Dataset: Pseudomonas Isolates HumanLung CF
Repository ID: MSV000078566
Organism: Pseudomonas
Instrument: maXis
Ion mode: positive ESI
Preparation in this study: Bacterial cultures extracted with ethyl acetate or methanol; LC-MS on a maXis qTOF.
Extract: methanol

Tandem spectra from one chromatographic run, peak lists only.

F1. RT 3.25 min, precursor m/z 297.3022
mz	INTENSITY
280.261	100
281.267	31
175.161	16
177.966	14
257.250	13
272.706	13
149.128	12
135.118	12
239.227	12
140.114	12
253.101	12
226.124	12
160.128	11
242.030	11
256.267	11
258.076	11
214.956	11
225.206	11
281.919	11
256.108	11
280.145	11
108.049	10
171.963	10
179.141	10
281.045	10
295.126	10
209.188	10
272.137	10

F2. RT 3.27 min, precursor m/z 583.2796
mz	INTENSITY
402.182	100
260.162	94
280.147	90
568.227	85
304.123	59
521.226	47
507.203	47
356.175	41
306.158	41
389.186	40
538.260	39
567.234	39
509.204	38
523.262	38
566.219	38
305.113	37
390.832	35
250.138	34
374.141	31
456.873	29
113.962	29
168.069	29
496.211	28
486.209	28
303.784	27
331.207	27
395.922	27
189.089	26

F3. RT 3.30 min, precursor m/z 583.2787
mz	INTENSITY
568.225	100
251.116	79
280.153	71
343.131	66
403.187	63
558.682	63
319.177	59
465.246	55
296.135	51
553.221	50
281.147	48
521.249	45
321.660	43
305.124	42
432.950	42
319.124	41
358.170	41
397.171	41
509.267	41
556.249	41
301.307	40
334.150	40
387.164	40
327.128	40
384.166	40
418.187	40
390.183	39
341.199	38

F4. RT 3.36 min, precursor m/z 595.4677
mz	INTENSITY
308.163	100
309.167	25
310.269	12
135.008	7
291.218	7
157.024	6
284.927	6
569.033	6
267.074	6
397.056	6
274.133	6
450.064	6
539.364	6
315.208	6
375.018	5
376.044	5
377.225	5
296.224	5
350.214	5
309.218	5
311.342	5
488.163	5
311.189	5
368.925	5
456.549	5
583.257	5
593.319	3

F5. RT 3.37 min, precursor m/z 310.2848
mz	INTENSITY
294.314	100
48.986	41
281.132	37
143.106	36
198.093	36
294.825	36
145.127	35
183.074	32
308.165	32
117.067	30
195.912	30
179.123	29
255.042	29
195.103	28
274.180	27
280.209	27
296.173	27
296.334	27

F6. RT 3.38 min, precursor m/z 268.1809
mz	INTENSITY
159.069	100
219.095	24
172.080	23
185.087	22
204.956	16
189.012	15
236.105	15
211.109	15
198.093	14
128.971	13
257.160	13
186.084	13
238.188	13
120.046	12
197.086	12
245.793	12
265.970	12
96.044	12
150.838	12
225.141	12
143.035	11
230.106	11
135.117	11
242.110	10
172.786	10
237.106	10
239.123	10
127.074	10

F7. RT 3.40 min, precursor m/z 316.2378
mz	INTENSITY
314.211	100
296.202	65
170.096	52
198.089	38
159.068	37
158.063	35
132.044	28
280.125	25
104.068	24
295.170	24
106.065	24
211.094	24
314.376	24
137.939	23
184.072	22
160.073	21
164.889	21
202.101	21
266.009	21
199.058	21
209.101	21
298.210	21
304.690	21
196.068	19
210.089	19
252.902	18
297.317	18
168.080	18

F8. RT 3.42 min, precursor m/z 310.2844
mz	INTENSITY
172.071	100
280.205	99
294.314	93
224.100	75
146.908	74
308.164	66
177.044	63
231.091	63
221.893	58
295.337	57
170.911	54
280.068	54
296.231	54
251.121	53
295.262	53
234.881	51
227.004	50
267.149	50
268.132	49
273.133	49
295.194	49
188.015	47
184.073	46

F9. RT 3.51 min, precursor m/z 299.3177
mz	INTENSITY
282.280	100
283.280	47
228.234	27
297.291	21
140.066	16
212.171	16
183.064	15
282.133	15
283.173	15
260.119	14
63.961	14
169.916	13
257.247	13
123.114	13
280.262	13
223.933	13
229.014	13
283.029	13
284.281	13
172.075	12
208.949	12
239.235	12
278.134	12
138.179	12
239.295	11
240.256	11
255.233	11
259.196	11

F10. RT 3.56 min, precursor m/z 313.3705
mz	INTENSITY
296.331	100
294.317	42
311.338	41
237.119	39
297.337	31
182.926	25
58.980	22
147.116	22
291.925	22
161.101	21
298.373	21
181.163	20
211.134	20
230.975	20
295.320	20
105.071	19
147.066	19
165.111	19
250.015	19
251.165	19
275.700	18
160.073	18
139.084	17
183.066	17
169.981	17
223.011	17
240.268	17
152.031	16

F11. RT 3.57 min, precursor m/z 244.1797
mz	INTENSITY
174.080	100
201.103	100
223.080	93
172.077	85
225.179	85
235.152	78
52.976	76
159.069	76
160.075	76
204.952	75
113.962	73
180.125	73
203.063	71
242.282	69
62.073	65
213.070	64
221.001	64
242.262	64

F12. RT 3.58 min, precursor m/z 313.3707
mz	INTENSITY
296.331	100
311.343	17
294.308	14
191.052	11
190.193	10
219.092	10
248.310	10
271.222	10
297.087	10
76.945	9
298.340	9
248.856	8
284.085	8
266.051	8
267.871	8
191.220	8
225.108	8
252.832	8
176.943	7
183.069	7
196.941	7
284.189	7
297.012	7
158.063	7
298.215	7
297.338	6

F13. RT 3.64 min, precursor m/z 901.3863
mz	INTENSITY
616.178	100
617.178	28
618.183	12
557.173	9
791.860	9
659.992	9
539.161	8
399.223	8
619.192	7
398.973	7
616.011	7
820.289	7
630.295	7
351.220	7
383.266	7
529.892	7
382.931	6
596.597	6
835.402	6
503.246	6
654.804	6
135.001	6
273.176	6
456.920	6
499.197	6
530.831	6
635.191	6
619.378	6

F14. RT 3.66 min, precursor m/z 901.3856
mz	INTENSITY
616.176	100
617.172	41
249.179	12
557.171	11
614.181	11
618.194	10
747.475	10
671.785	9
628.957	9
498.171	8
611.501	8
242.045	8
768.867	8
451.932	8
710.413	8
348.065	8
728.042	8
619.943	7
691.801	7
378.962	7
515.925	7
614.096	7
451.974	7
626.793	7
773.918	7
394.843	6
747.736	6
840.966	6

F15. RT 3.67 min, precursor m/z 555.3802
mz	INTENSITY
270.185	100
286.179	94
287.183	24
271.188	21
249.182	8
200.210	8
172.099	7
413.460	7
269.299	6
457.298	6
186.181	6
260.171	6
479.237	6
71.045	6
242.813	6
288.911	6
288.187	6
288.289	6
76.980	6
326.168	6
328.158	6
309.999	5
212.104	5
416.415	5
270.103	5
541.195	5
268.167	5
289.086	5

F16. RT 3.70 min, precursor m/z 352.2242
mz	INTENSITY
292.171	100
329.163	80
311.153	67
327.949	52
140.069	49
98.953	47
239.006	46
282.077	41
349.206	41
156.066	40
218.165	40
250.185	39
272.154	37
130.888	36
261.141	36
295.170	36
196.905	34
331.164	34
229.075	34
339.679	34
303.185	33
245.041	32
290.241	32
316.213	32
238.185	30
286.949	30

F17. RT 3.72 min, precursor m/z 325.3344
mz	INTENSITY
285.278	100
308.294	89
323.156	74
323.308	50
295.834	36
95.087	34
98.059	34
120.039	33
302.070	33
318.293	33
234.914	33
308.991	32
267.292	31
262.925	30
195.066	29
303.975	29
109.105	28
168.139	28
275.809	28
111.044	28
212.038	27
308.180	27
145.052	26
228.897	26
236.047	26
158.887	25
255.952	25
257.894	25

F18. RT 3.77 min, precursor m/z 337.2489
mz	INTENSITY
322.346	100
127.044	29
200.019	20
213.215	20
279.014	19
129.050	19
175.823	18
322.395	18
306.161	18
335.243	18
316.974	17
211.948	17
335.182	17
332.105	15
334.783	15
243.878	15

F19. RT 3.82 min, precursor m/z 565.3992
mz	INTENSITY
294.182	100
295.185	18
292.167	13
293.211	7
296.189	6
312.196	4
406.335	4
224.932	3
270.188	3
437.186	3
430.940	3
158.965	2
145.091	2
312.157	2
235.091	2
130.908	2
272.187	2
298.808	2
502.184	2
160.038	2
164.930	2
178.997	2
463.120	2
66.882	2
76.089	2
284.203	2
111.964	2

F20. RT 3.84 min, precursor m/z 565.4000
mz	INTENSITY
294.183	100
293.207	65
295.185	37
292.165	8
312.193	7
293.169	6
293.951	5
146.927	4
295.149	4
202.027	4
272.211	4
481.487	4
563.394	4
290.197	4
293.719	4
220.762	4
296.184	4
298.963	4
93.105	4
140.967	3
437.193	3
225.284	3
231.169	3
201.869	3
249.000	3
456.515	3
89.977	3
320.868	3

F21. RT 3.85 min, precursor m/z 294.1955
mz	INTENSITY
160.134	100
218.089	25
139.913	18
251.720	18
154.056	17
287.198	17
257.246	17
268.158	17
227.923	16
121.066	16
211.059	16
160.025	16
290.363	16
161.138	15
129.098	15
97.105	14
188.072	14
251.146	14
182.977	13
274.219	13
292.163	13
137.094	13
225.144	13
243.148	13
158.957	12
221.120	12

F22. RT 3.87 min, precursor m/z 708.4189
mz	INTENSITY
437.193	100
438.197	41
439.200	14
420.350	4
482.919	4
524.332	4
370.845	4
393.255	4
436.338	4
438.277	3
264.906	3
397.825	3
577.914	3
191.187	3
288.193	3
439.277	3
559.928	3
665.862	3
192.146	3
377.967	3
437.120	3
309.032	3
293.208	3
619.190	3
146.068	3
428.161	3
441.741	3
435.263	3

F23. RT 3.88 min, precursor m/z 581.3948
mz	INTENSITY
293.208	100
313.355	33
289.197	23
288.196	14
290.206	13
294.210	11
296.335	11
310.177	10
311.176	9
286.848	8
291.209	8
293.085	8
310.321	8
311.341	8
154.027	8
277.175	8
293.988	8
343.691	8
134.998	7
297.152	7
309.134	7
161.023	7
505.985	7
508.952	7
186.966	7
270.191	7
294.178	7
312.343	7

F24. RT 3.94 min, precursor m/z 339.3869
mz	INTENSITY
337.235	100
322.346	69
323.348	56
337.161	18
251.925	16
303.043	15
277.090	15
247.909	15
282.177	14
270.113	13
314.097	12
176.869	12
260.893	12
242.934	12
321.321	12
322.272	12
324.227	12
196.163	11
171.942	11
325.356	11
301.075	10
324.346	10
337.111	10
268.311	10
173.970	10
222.967	10
294.169	10

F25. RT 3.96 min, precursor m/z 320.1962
mz	INTENSITY
286.179	100
85.095	40
188.130	33
160.074	32
121.031	29
178.917	29
236.888	29
301.880	28
162.073	27
317.133	27
264.146	27
302.728	27
242.854	26
212.934	25
288.181	25
318.236	24
175.061	24
232.038	24
177.799	23
264.081	23
204.063	22
276.947	22
277.093	22
196.074	22
205.946	22
230.897	22
317.324	22
111.985	21

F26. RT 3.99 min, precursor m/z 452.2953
mz	INTENSITY
311.256	100
312.264	16
280.257	9
216.062	7
373.936	6
313.970	6
271.036	6
311.142	6
383.013	5
447.447	5
300.092	5
314.037	5
389.406	5
450.381	5
139.048	5
149.162	5
335.023	5
148.034	5
320.191	5
427.145	5
383.118	4
435.260	4
370.229	4
121.105	4
197.159	4
277.766	4

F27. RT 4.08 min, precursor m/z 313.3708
mz	INTENSITY
296.330	100
297.332	19
174.060	11
272.203	10
103.920	9
306.969	8
277.219	8
274.219	7
270.174	7
311.254	7
293.365	7
135.003	7
144.962	7
186.083	7
211.985	7
213.006	7
169.960	7
188.080	7
311.192	7
238.858	6
292.997	6
264.715	6
269.038	6
284.196	6
219.092	6
306.050	6
311.347	6
271.223	6

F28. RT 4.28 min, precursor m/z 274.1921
mz	INTENSITY
272.201	100
159.066	20
188.072	13
272.298	12
175.063	12
172.077	12
214.915	11
147.068	8
272.163	7
147.048	6
158.962	6
160.072	6
230.997	6
272.078	6
226.957	6
142.127	6
92.031	6
173.082	6
176.068	6
227.181	6
189.078	5
214.129	5
198.934	5
264.984	5
177.073	5
241.161	5
202.902	5
107.950	5

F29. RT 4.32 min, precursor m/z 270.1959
mz	INTENSITY
159.067	100
184.073	59
173.078	43
172.076	39
185.081	38
153.960	26
159.967	24
244.170	24
200.044	21
187.072	20
158.955	19
186.094	19
217.194	19
253.219	19
238.102	19
252.269	19
174.094	17
215.143	17
236.025	17
142.937	17
167.068	16

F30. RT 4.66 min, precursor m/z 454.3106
mz	INTENSITY
313.272	100
314.272	18
207.264	10
436.287	8
452.279	8
97.103	8
418.362	8
435.305	8
103.109	7
123.119	7
257.251	7
196.099	7
398.332	7
271.744	7
370.957	6
216.063	6
341.239	6
111.119	6
411.279	6
268.168	6
282.272	6
108.138	5
276.901	5
315.279	5
330.849	5
336.986	5
397.258	5
413.271	5

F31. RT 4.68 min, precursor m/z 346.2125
mz	INTENSITY
170.097	100
171.098	95
337.117	67
239.911	65
323.031	65
272.729	61
327.056	58
195.904	57
338.294	56
288.198	52
133.082	51
144.048	51
302.133	50
100.866	49
307.241	44
343.238	44
344.259	44
314.212	43

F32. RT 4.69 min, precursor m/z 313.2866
mz	INTENSITY
296.331	100
311.224	61
175.066	45
311.180	33
192.991	30
297.336	30
298.299	30
210.092	29
230.115	26
144.048	25
208.937	25
159.068	24
205.198	24
172.075	23
197.083	23
289.909	23
310.213	23
178.048	23
184.885	23
255.163	22
214.117	22
225.111	22
257.188	22
162.070	21
277.209	20
203.086	19
220.954	19
264.149	19

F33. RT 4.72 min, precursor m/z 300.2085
mz	INTENSITY
298.218	100
173.084	16
159.067	14
172.076	10
167.016	10
146.059	9
298.142	9
257.246	9
221.907	8
174.083	8
239.153	8
276.272	8
186.048	8
274.219	8
177.128	7
285.922	7
259.260	7
260.190	7
133.979	7
161.132	7
278.964	7
280.871	7
188.072	7
175.062	7
243.878	7
249.141	7
264.308	7
97.097	7

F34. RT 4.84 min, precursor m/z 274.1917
mz	INTENSITY
272.200	100
175.064	21
272.167	20
188.069	18
159.069	17
176.137	15
186.789	14
130.063	13
272.243	13
96.055	12
242.126	12
133.020	12
163.942	12
95.952	12
120.044	12
216.933	12
146.075	11
168.038	11
216.171	11
169.028	11
191.061	11
193.973	11
160.899	11
259.196	11
194.916	10
213.108	10
220.812	10
221.111	10

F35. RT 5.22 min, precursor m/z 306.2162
mz	INTENSITY
304.192	100
291.253	67
284.155	64
157.970	62
97.099	55
272.890	54
135.002	52
127.900	50
205.005	50
222.866	49
211.033	48
292.183	46
172.094	45
167.019	44
238.001	44
304.287	44
251.837	43
263.170	42

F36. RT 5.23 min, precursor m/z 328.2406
mz	INTENSITY
159.068	100
158.060	94
172.075	74
130.065	57
175.061	55
104.068	45
203.021	45
303.064	42
161.091	41
244.145	39
144.043	38
173.075	38
296.114	38
109.098	37
162.057	37
202.086	37
270.993	36
184.069	35
213.954	35
240.898	35
127.909	34
232.078	33
285.273	33
293.041	33
160.070	32
186.099	32
216.101	31
287.286	30

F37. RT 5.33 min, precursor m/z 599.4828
mz	INTENSITY
300.232	100
301.234	28
298.218	12
467.033	4
262.928	3
135.017	3
119.837	3
328.991	3
352.350	3
438.198	3
261.804	3
597.769	3
257.214	3
278.300	3
299.682	3
348.919	3
407.856	3
248.072	2
202.211	2
373.863	2
304.166	2
299.923	2
579.360	2
299.225	2
484.888	2

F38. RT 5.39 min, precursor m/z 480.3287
mz	INTENSITY
339.289	100
340.295	31
462.295	29
308.295	19
463.298	15
464.308	11
420.251	10
216.065	9
405.165	9
339.191	9
337.280	8
466.702	8
273.821	8
209.202	8
309.316	8
309.288	7
413.003	7
198.048	6
349.269	6
437.281	6
462.940	6
111.115	6
419.286	6
316.230	6
226.948	6
265.156	6
311.121	6
124.020	6

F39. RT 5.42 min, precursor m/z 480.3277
mz	INTENSITY
339.287	100
462.298	31
340.291	19
419.258	8
308.294	8
339.247	7
309.295	7
109.105	6
300.858	6
460.276	5
192.218	5
240.960	5
83.043	5
155.019	5
371.386	5
217.073	5
344.064	5
426.471	5
463.298	5
247.755	5
135.116	4
412.890	4
111.113	4
321.274	4
466.784	4
371.164	4
446.278	4
198.054	4

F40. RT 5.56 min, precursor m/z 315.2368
mz	INTENSITY
313.356	100
175.060	70
313.205	41
296.331	38
313.237	32
159.070	28
176.071	27
188.074	26
175.025	21
173.090	19
289.913	19
189.079	19
312.192	18
312.868	18
145.076	17
167.913	17
205.107	17
273.189	17
255.952	17
95.091	17
112.897	17
257.070	17
289.198	17
141.090	16
172.078	16
196.068	16
145.057	16
297.348	16

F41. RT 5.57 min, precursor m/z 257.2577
mz	INTENSITY
175.061	100
189.075	65
164.896	61
186.057	50
90.988	48
157.027	48
139.114	47
200.064	46
215.914	44
129.055	43
158.063	43
219.083	43
255.227	43
181.155	42
231.929	42
150.814	37
135.008	36
177.120	36
188.068	36
212.145	36
144.169	35
146.056	35
187.010	35
187.797	35
238.256	35

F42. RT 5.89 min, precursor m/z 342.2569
mz	INTENSITY
299.164	100
159.068	85
172.076	50
199.100	38
188.072	37
254.157	34
198.092	33
340.677	33
300.171	31
340.371	31
160.072	30
175.060	29
339.375	27
173.083	26
189.089	25
158.065	23
128.965	20
156.082	20
293.812	20
340.171	20
218.892	19
279.759	19
317.066	19
253.026	19
196.064	18
197.081	18
189.067	18
257.891	17

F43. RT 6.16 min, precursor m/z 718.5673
mz	INTENSITY
577.518	100
578.522	59
576.515	19
282.279	18
576.498	16
579.514	16
579.555	14
121.959	13
313.304	12
319.970	12
575.498	12
560.621	11
158.965	10
389.897	10
630.834	10
113.873	10
149.132	10
248.962	9
608.493	9
177.131	9
389.072	9
673.777	9
181.157	8
265.257	8
313.269	8
388.229	8
573.403	8
265.172	8

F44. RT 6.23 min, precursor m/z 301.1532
mz	INTENSITY
141.937	100
184.109	95
250.947	95
135.008	93
183.088	91
277.991	91
176.150	88
290.933	88
298.210	84
286.168	80
189.023	79
298.351	79
283.178	77
299.331	77
140.816	73
190.948	73
171.017	71
182.786	71
258.245	70
198.090	68
299.209	66
293.760	64
298.158	64
250.979	63
284.182	63

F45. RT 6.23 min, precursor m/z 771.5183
mz	INTENSITY
195.003	100
320.031	90
395.768	90
275.932	83
594.843	79
158.960	78
619.883	78
315.011	76
695.312	74
768.545	74
611.175	71
656.924	67
769.695	66
476.757	64
676.765	64
226.953	60
294.948	60
682.185	60

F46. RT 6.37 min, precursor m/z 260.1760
mz	INTENSITY
175.063	100
188.072	38
258.153	34
176.068	23
146.059	22
258.264	22
213.983	21
219.911	21
202.922	20
258.297	20
120.083	18
146.997	18
156.071	18
168.077	18
192.999	18
174.052	18
222.100	17
181.868	17
130.067	16
163.039	16
242.922	16
147.070	15
151.041	15
219.944	15
258.104	15
186.053	14
258.066	14

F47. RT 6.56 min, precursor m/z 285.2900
mz	INTENSITY
175.063	100
186.054	48
188.070	26
202.086	25
199.949	17
200.078	16
106.890	16
146.066	15
68.062	15
216.110	15
49.031	14
261.141	14
172.075	14
220.208	13
237.946	13
140.071	13
176.066	13
266.281	13
102.131	13
118.972	13
128.144	13
137.050	13
159.075	13
189.075	13
242.104	13
262.049	13
268.168	13
133.052	12

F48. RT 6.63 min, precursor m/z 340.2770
mz	INTENSITY
159.067	100
172.074	91
338.238	64
242.154	57
322.347	48
299.169	46
175.066	40
172.107	38
174.086	38
173.090	37
311.778	37
312.196	37
184.087	36
158.063	35
64.973	35
182.096	34
283.267	34
271.003	33
229.147	32
338.337	32
227.127	32
254.861	32
295.201	32
324.238	32
164.958	31
323.342	31
214.120	30
107.950	29

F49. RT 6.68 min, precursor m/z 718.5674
mz	INTENSITY
577.517	100
578.523	45
579.530	10
575.510	9
576.505	8
282.278	7
716.528	7
339.287	6
313.269	6
123.117	4
265.252	4
165.165	4
95.087	4
571.670	4
239.239	4
642.355	4
672.450	4
715.509	4
309.953	4
560.918	4
68.092	4
97.097	4
314.268	4
135.119	3
269.959	3
99.985	3
496.015	3
558.912	3

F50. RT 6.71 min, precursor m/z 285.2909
mz	INTENSITY
175.063	100
186.056	64
260.171	26
78.996	25
207.898	24
226.992	22
189.075	22
240.176	21
171.067	20
194.076	20
215.926	19
190.077	19
216.815	19
119.032	18
149.130	18
202.080	18
92.120	18
200.071	18
212.998	18
228.130	18
147.053	17
183.010	17
203.089	17
241.890	17
208.119	17
153.132	16
160.877	16
175.003	16

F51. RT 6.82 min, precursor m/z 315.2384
mz	INTENSITY
296.330	100
175.063	85
147.062	83
172.078	76
313.205	75
186.061	73
211.201	73
149.060	72
198.003	70
162.052	69
138.053	68
289.124	68
188.071	66
119.071	65
220.818	65
146.057	62
174.049	62
239.230	62
235.091	61
217.070	56
228.010	56
174.086	55
313.258	55
312.252	54
176.065	52
299.327	52
312.934	37
